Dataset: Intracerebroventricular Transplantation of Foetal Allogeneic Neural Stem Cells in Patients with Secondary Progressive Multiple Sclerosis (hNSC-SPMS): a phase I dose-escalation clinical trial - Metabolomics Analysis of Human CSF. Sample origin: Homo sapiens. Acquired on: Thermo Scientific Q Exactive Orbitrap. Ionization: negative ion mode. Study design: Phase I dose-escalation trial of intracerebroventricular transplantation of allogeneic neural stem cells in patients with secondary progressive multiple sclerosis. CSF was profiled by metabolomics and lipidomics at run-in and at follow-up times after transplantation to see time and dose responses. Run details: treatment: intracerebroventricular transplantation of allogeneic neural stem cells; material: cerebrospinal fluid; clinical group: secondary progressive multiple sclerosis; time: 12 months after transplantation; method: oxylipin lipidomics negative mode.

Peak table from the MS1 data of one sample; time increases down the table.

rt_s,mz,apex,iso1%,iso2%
38,708.5924,2.7e5,-,-
38,704.5990,2.6e5,-,-
38,244.8880,2.5e5,-,-
38,342.9134,2.3e5,-,-
38,660.6624,2.3e5,-,-
38,302.8468,2.0e5,-,-
38,594.6717,2.0e5,-,-
38,398.8751,1.9e5,-,-
38,352.7737,1.9e5,-,-
38,774.5830,1.8e5,-,-
38,214.9700,1.7e5,-,-
38,282.9579,1.7e5,-,-
38,634.7034,1.6e5,-,-
38,458.8313,1.6e5,-,-
38,480.7046,1.5e5,-,-
38,362.8025,1.4e5,-,-
38,361.0115,1.3e5,-,-
38,304.8437,1.3e5,-,-
38,536.7122,1.2e5,-,-
38,154.9178,1.0e5,-,-
38,340.9165,2.9e5,-,-
38,294.8148,2.5e5,-,-
38,260.9635,2.5e5,-,-
38,756.5226,2.5e5,-,-
38,654.6714,2.4e5,-,-
38,408.7700,2.3e5,-,-
38,208.9049,2.2e5,-,-
38,350.8113,2.2e5,-,-
38,764.5542,2.1e5,-,-
38,274.9264,2.0e5,-,-
38,536.6663,1.8e5,-,-
38,292.8530,1.8e5,-,-
38,606.6517,1.6e5,-,-
38,604.6543,1.6e5,-,-
38,516.7895,1.6e5,-,-
38,718.6212,1.5e5,-,-
38,574.7486,1.5e5,-,-
38,400.8720,1.5e5,-,-
38,652.6295,1.4e5,-,-
38,632.7070,1.4e5,-,-
38,350.7766,1.4e5,-,-
38,247.0307,1.3e5,-,-
38,762.5584,1.3e5,-,-
39,526.6839,3.2e5,-,-
39,700.5596,2.8e5,-,-
39,390.8437,2.8e5,-,-
39,388.8465,2.5e5,-,-
39,594.6251,2.2e5,-,-
39,633.5933,2.1e5,-,-
39,213.0488,2.0e5,-,-
39,622.6780,2.0e5,-,-
39,180.0586,2.0e5,-,-
39,322.8258,1.8e5,-,-
39,663.5712,1.8e5,-,-
39,766.5516,1.7e5,-,-
39,710.5887,1.6e5,-,-
39,670.6070,1.5e5,-,-
39,392.8407,1.4e5,-,-
39,224.8649,1.4e5,-,-
39,249.0132,1.3e5,-,-
39,642.6010,3.4e5,-,-
39,292.8068,2.9e5,-,-
39,596.6222,2.9e5,-,-
39,634.6130,2.5e5,-,-
39,754.5258,2.5e5,-,-
39,659.5559,2.3e5,-,-
39,468.7256,2.0e5,-,-
39,478.7072,1.9e5,-,-
39,624.6753,1.8e5,-,-
39,538.6627,1.8e5,-,-
39,604.6140,1.8e5,-,-
39,586.6407,1.7e5,-,-
39,164.9085,1.6e5,-,-
39,257.0755,1.5e5,-,-
39,146.0642,1.5e5,-,-
39,682.6318,1.3e5,-,-
39,748.4908,3.0e5,-,-
39,681.5248,2.6e5,-,-
39,120.9536,2.5e5,-,-
39,662.5729,2.1e5,-,-
39,627.5803,2.1e5,-,-
39,400.7382,2.1e5,-,-
39,691.5523,1.8e5,-,-
39,592.5875,1.5e5,-,-
39,634.5919,1.4e5,-,-
39,673.5989,1.1e5,-,-
40,657.5586,3.3e5,-,-
40,612.7251,2.7e5,-,-
40,692.5276,2.6e5,-,-
40,658.5562,2.4e5,-,-
40,614.7224,2.0e5,-,-
40,296.8009,1.7e5,-,-
40,598.5989,1.5e5,-,-
40,524.6412,1.4e5,-,-
40,320.9347,3.3e5,-,-
40,593.5867,2.9e5,-,-
40,518.6525,2.7e5,-,-
40,651.5469,2.5e5,-,-
40,599.5994,2.3e5,-,-
40,682.5456,1.7e5,-,-
